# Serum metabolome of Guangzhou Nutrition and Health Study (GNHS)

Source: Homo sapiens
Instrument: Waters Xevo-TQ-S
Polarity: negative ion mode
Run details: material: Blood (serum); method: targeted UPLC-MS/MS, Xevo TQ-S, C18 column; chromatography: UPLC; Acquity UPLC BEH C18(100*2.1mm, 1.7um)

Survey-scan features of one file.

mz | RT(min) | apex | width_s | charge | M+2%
417.000 | 5.73 | 1.0e4 | 3 | - | -
417.000 | 5.96 | 6.2e4 | 5 | - | -
387.000 | 5.98 | 3.4e6 | 4 | - | -
417.000 | 6.03 | 6.1e3 | 2 | - | -
387.000 | 6.17 | 9.7e3 | 3 | - | -
